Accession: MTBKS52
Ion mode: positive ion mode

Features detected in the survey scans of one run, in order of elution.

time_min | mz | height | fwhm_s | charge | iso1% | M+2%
17.54 | 611.508 | 3.5e1 | 5 | - | - | -
17.54 | 740.701 | 3.1e1 | 6 | - | - | -
17.54 | 466.425 | 2.4e1 | 4 | - | - | -
17.55 | 670.614 | 7.1e1 | 6 | - | - | -
17.55 | 498.894 | 6.8e1 | 4 | - | - | -
17.55 | 520.473 | 5.6e1 | 15 | - | - | -
17.55 | 734.745 | 5.3e1 | 5 | - | - | -
17.55 | 537.500 | 5.2e1 | 9 | - | - | -
17.55 | 406.329 | 5.1e1 | 7 | - | - | -
17.55 | 668.578 | 4.5e1 | 6 | - | - | -
17.55 | 535.482 | 4.0e1 | 8 | - | - | -
17.55 | 673.875 | 2.5e1 | 5 | - | - | -
17.55 | 470.463 | 2.1e1 | 4 | - | - | -
17.55 | 635.607 | 8.1e1 | 7 | - | - | -
17.55 | 522.487 | 7.6e1 | 20 | - | - | -
17.55 | 651.617 | 7.4e1 | 2 | - | - | -
17.55 | 526.520 | 6.5e1 | 5 | - | - | -
17.55 | 586.515 | 5.6e1 | 15 | - | - | -
17.55 | 716.687 | 4.8e1 | 5 | - | - | -
17.55 | 559.481 | 4.0e1 | 6 | - | - | -
17.55 | 482.454 | 3.1e1 | 7 | - | - | -
17.55 | 484.463 | 2.9e1 | 5 | - | - | -
17.55 | 870.777 | 2.5e1 | 4 | - | - | -
17.56 | 534.482 | 6.8e1 | 12 | - | - | -
17.56 | 577.530 | 6.5e1 | 12 | - | - | -
17.56 | 697.619 | 3.9e1 | 4 | - | - | -
17.56 | 669.585 | 3.9e1 | 5 | - | - | -
17.56 | 511.482 | 3.6e1 | 5 | - | - | -
17.56 | 542.557 | 3.5e1 | 6 | - | - | -
17.56 | 493.436 | 2.3e1 | 3 | - | - | -
17.57 | 265.956 | 7.4e1 | 6 | - | - | -
17.57 | 686.627 | 6.6e1 | 5 | - | - | -
17.57 | 710.654 | 4.8e1 | 4 | - | - | -
17.57 | 544.460 | 3.4e1 | 9 | - | - | -
17.57 | 355.273 | 1.8e1 | 5 | - | - | -
17.58 | 611.603 | 6.5e1 | 6 | - | - | -
17.59 | 421.317 | 5.4e1 | 6 | - | - | -
17.59 | 736.722 | 4.1e1 | 4 | - | - | -
17.59 | 557.462 | 3.1e1 | 6 | - | - | -
17.59 | 880.720 | 2.5e1 | 7 | - | - | -
17.59 | 737.671 | 2.1e1 | 4 | - | - | -
17.59 | 598.808 | 1.6e1 | 5 | - | - | -
17.60 | 100.109 | 6.7e1 | 3 | - | - | -
17.60 | 326.870 | 2.4e1 | 7 | - | - | -
17.60 | 492.443 | 2.3e1 | 4 | - | - | -
17.61 | 102.124 | 5.9e1 | 3 | - | - | -
17.61 | 447.893 | 3.7e1 | 12 | - | - | -
17.61 | 105.952 | 2.8e1 | 5 | - | - | -
17.61 | 758.703 | 2.7e1 | 4 | - | - | -
17.61 | 787.832 | 2.5e1 | 4 | - | - | -
17.61 | 514.522 | 2.3e1 | 4 | - | - | -
17.61 | 597.475 | 2.2e1 | 5 | - | - | -
17.61 | 661.621 | 6.7e1 | 2 | - | - | -
17.61 | 510.489 | 5.6e1 | 6 | - | - | -
17.61 | 626.553 | 4.4e1 | 3 | - | - | -
17.61 | 613.518 | 3.9e1 | 6 | - | - | -
17.62 | 734.759 | 5.8e1 | 7 | - | - | -
17.62 | 572.505 | 4.4e1 | 3 | - | - | -
17.62 | 741.863 | 4.1e1 | 7 | - | - | -
17.62 | 703.849 | 2.2e1 | 2 | - | - | -
17.63 | 595.580 | 7.9e1 | 11 | - | - | -
17.63 | 702.662 | 6.4e1 | 8 | - | - | -
17.63 | 469.913 | 5.4e1 | 8 | - | - | -
17.63 | 496.475 | 4.4e1 | 5 | - | - | -
17.63 | 666.801 | 3.0e1 | 6 | - | - | -
17.64 | 905.729 | 7.2e1 | 3 | - | - | -
17.64 | 525.500 | 3.6e1 | 5 | - | - | -
17.64 | 673.869 | 3.5e1 | 8 | - | - | -
17.64 | 1006.737 | 3.5e1 | 8 | - | - | -
17.64 | 923.771 | 3.3e1 | 5 | - | - | -
17.64 | 1081.791 | 2.2e1 | 5 | - | - | -
17.65 | 1042.784 | 7.2e1 | 8 | - | - | -
17.65 | 700.645 | 5.3e1 | 7 | - | - | -
17.65 | 938.743 | 5.1e1 | 4 | - | - | -
17.65 | 597.591 | 4.8e1 | 5 | - | - | -
17.65 | 157.079 | 4.6e1 | 25 | - | - | -
17.65 | 1178.748 | 4.6e1 | 8 | - | - | -
17.65 | 1246.734 | 4.4e1 | 8 | - | - | -
17.65 | 569.577 | 4.1e1 | 4 | - | - | -
17.65 | 855.802 | 3.1e1 | 3 | - | - | -
17.65 | 530.820 | 2.3e1 | 13 | - | - | -
17.65 | 735.773 | 2.2e1 | 5 | - | - | -
17.65 | 480.448 | 2.2e1 | 4 | - | - | -
17.66 | 706.685 | 6.0e1 | 4 | - | - | -
17.66 | 1110.761 | 5.7e1 | 6 | - | - | -
17.66 | 809.842 | 4.2e1 | 10 | - | - | -
17.66 | 401.933 | 3.2e1 | 8 | - | - | -
17.66 | 584.489 | 3.0e1 | 5 | - | - | -
17.66 | 1518.658 | 2.6e1 | 5 | - | - | -
17.66 | 628.561 | 6.2e1 | 4 | - | - | -
17.66 | 651.633 | 5.6e1 | 6 | - | - | -
17.66 | 605.886 | 4.3e1 | 6 | - | - | -
17.66 | 494.454 | 3.5e1 | 3 | - | - | -
17.66 | 530.460 | 2.9e1 | 6 | - | - | -
17.66 | 611.504 | 2.7e1 | 4 | - | - | -
17.66 | 446.879 | 2.4e1 | 6 | - | - | -
17.66 | 1149.731 | 1.7e1 | 6 | - | - | -
17.67 | 700.657 | 6.9e1 | 3 | - | - | -
17.67 | 870.762 | 6.2e1 | 5 | - | - | -
17.67 | 583.588 | 4.8e1 | 3 | - | - | -
17.67 | 685.613 | 3.9e1 | 4 | - | - | -
17.67 | 533.459 | 3.8e1 | 6 | - | - | -
17.67 | 537.900 | 3.4e1 | 8 | - | - | -
17.67 | 945.806 | 2.8e1 | 5 | - | - | -
17.68 | 730.679 | 6.4e1 | 4 | - | - | -
17.68 | 877.816 | 4.1e1 | 8 | - | - | -
17.68 | 741.846 | 3.8e1 | 9 | - | - | -
17.68 | 744.716 | 3.4e1 | 5 | - | - | -
17.68 | 1006.722 | 3.3e1 | 5 | - | - | -
17.68 | 991.784 | 2.6e1 | 8 | - | - | -
17.68 | 719.839 | 2.5e1 | 4 | - | - | -
17.68 | 887.754 | 1.7e1 | 3 | - | - | -
17.69 | 652.642 | 7.4e1 | 7 | - | - | -
17.69 | 704.683 | 6.3e1 | 5 | - | - | -
17.69 | 670.596 | 6.2e1 | 5 | - | - | -
17.69 | 567.549 | 5.5e1 | 4 | - | - | -
17.69 | 575.511 | 4.8e1 | 4 | - | - | -
17.69 | 558.480 | 4.5e1 | 5 | - | - | -
17.69 | 655.569 | 4.3e1 | 4 | - | - | -
17.69 | 907.773 | 3.4e1 | 9 | - | - | -
17.69 | 1074.704 | 2.8e1 | 6 | - | - | -
17.69 | 1278.661 | 2.7e1 | 3 | - | - | -
17.69 | 754.679 | 2.5e1 | 10 | - | - | -
17.69 | 399.298 | 2.1e1 | 8 | - | - | -
17.69 | 357.246 | 1.7e1 | 6 | - | - | -
17.70 | 671.593 | 5.7e1 | 7 | - | - | -
17.70 | 665.652 | 5.2e1 | 14 | - | - | -
17.70 | 535.490 | 4.5e1 | 3 | - | - | -
17.70 | 900.770 | 2.5e1 | 8 | - | - | -
17.70 | 855.807 | 2.5e1 | 5 | - | - | -
17.70 | 583.876 | 2.2e1 | 6 | - | - | -
17.71 | 690.664 | 8.1e1 | 9 | - | - | -
17.71 | 649.621 | 8.1e1 | 9 | - | - | -
17.71 | 659.597 | 7.0e1 | 6 | - | - | -
17.71 | 670.605 | 6.2e1 | 9 | - | - | -
17.71 | 685.597 | 4.0e1 | 4 | - | - | -
17.71 | 587.516 | 3.8e1 | 5 | - | - | -
17.71 | 711.620 | 2.9e1 | 7 | - | - | -
17.71 | 514.503 | 2.7e1 | 4 | - | - | -
17.71 | 466.423 | 2.1e1 | 6 | - | - | -
17.71 | 597.471 | 2.1e1 | 4 | - | - | -
17.72 | 686.635 | 6.3e1 | 11 | - | - | -
17.72 | 679.670 | 4.5e1 | 4 | - | - | -
17.72 | 712.656 | 4.2e1 | 3 | - | - | -
17.72 | 938.743 | 3.4e1 | 5 | - | - | -
17.72 | 571.465 | 2.9e1 | 4 | - | - | -
17.72 | 468.441 | 1.9e1 | 6 | - | - | -
17.72 | 637.617 | 8.4e1 | 8 | - | - | -
17.72 | 607.577 | 8.4e1 | 4 | - | - | -
17.72 | 581.556 | 7.3e1 | 9 | - | - | -
17.72 | 645.586 | 7.3e1 | 16 | - | - | -
17.72 | 673.607 | 6.7e1 | 4 | - | - | -
17.72 | 551.515 | 6.0e1 | 6 | - | - | -
17.72 | 718.695 | 5.8e1 | 3 | - | - | -
17.72 | 687.620 | 5.5e1 | 3 | - | - | -
17.72 | 705.667 | 4.8e1 | 5 | - | - | -
17.72 | 689.652 | 4.8e1 | 7 | - | - | -
17.72 | 539.521 | 4.4e1 | 3 | - | - | -
17.72 | 447.889 | 2.9e1 | 4 | - | - | -
17.72 | 470.462 | 2.4e1 | 3 | - | - | -
17.72 | 595.456 | 1.9e1 | 5 | - | - | -
17.73 | 605.556 | 8.4e1 | 4 | - | - | -
17.73 | 579.540 | 8.3e1 | 11 | - | - | -
17.73 | 561.500 | 5.3e1 | 6 | - | - | -
17.73 | 573.489 | 4.8e1 | 6 | - | - | -
17.73 | 746.719 | 3.8e1 | 5 | - | - | -
17.73 | 763.505 | 2.4e1 | 5 | - | - | -
17.73 | 742.464 | 1.6e1 | 6 | - | - | -
17.73 | 502.425 | 1.6e1 | 5 | - | - | -
17.74 | 672.617 | 8.4e1 | 13 | - | - | -
17.74 | 565.528 | 7.4e1 | 6 | - | - | -
17.74 | 628.552 | 7.3e1 | 7 | - | - | -
17.74 | 563.519 | 6.3e1 | 10 | - | - | -
17.74 | 655.587 | 5.7e1 | 4 | - | - | -
17.74 | 561.491 | 5.3e1 | 5 | - | - | -
17.74 | 498.485 | 4.7e1 | 8 | - | - | -
17.74 | 506.453 | 4.3e1 | 16 | - | - | -
17.74 | 584.598 | 3.9e1 | 4 | - | - | -
17.74 | 921.717 | 3.3e1 | 10 | - | - | -
17.74 | 480.438 | 3.2e1 | 5 | - | - | -
17.74 | 673.883 | 3.2e1 | 3 | - | - | -
17.74 | 570.466 | 2.1e1 | 5 | - | - | -
17.74 | 491.421 | 1.8e1 | 4 | - | - | -
17.75 | 522.489 | 6.5e1 | 8 | - | - | -
17.75 | 533.468 | 5.1e1 | 5 | - | - | -
17.75 | 697.640 | 5.0e1 | 4 | - | - | -
17.75 | 698.632 | 4.9e1 | 8 | - | - | -
17.75 | 773.718 | 3.3e1 | 4 | - | - | -
17.75 | 895.722 | 1.8e1 | 2 | - | - | -
17.75 | 493.442 | 1.8e1 | 5 | - | - | -
17.75 | 479.428 | 1.6e1 | 4 | - | - | -
17.76 | 621.590 | 8.4e1 | 4 | - | - | -
17.76 | 647.610 | 8.3e1 | 12 | - | - | -
17.76 | 560.500 | 6.8e1 | 4 | - | - | -
17.76 | 643.570 | 6.3e1 | 6 | - | - | -
17.76 | 526.525 | 6.0e1 | 5 | - | - | -
17.76 | 510.486 | 5.3e1 | 6 | - | - | -
17.76 | 549.496 | 5.2e1 | 3 | - | - | -
17.76 | 523.489 | 4.4e1 | 11 | - | - | -
17.76 | 521.470 | 3.3e1 | 7 | - | - | -
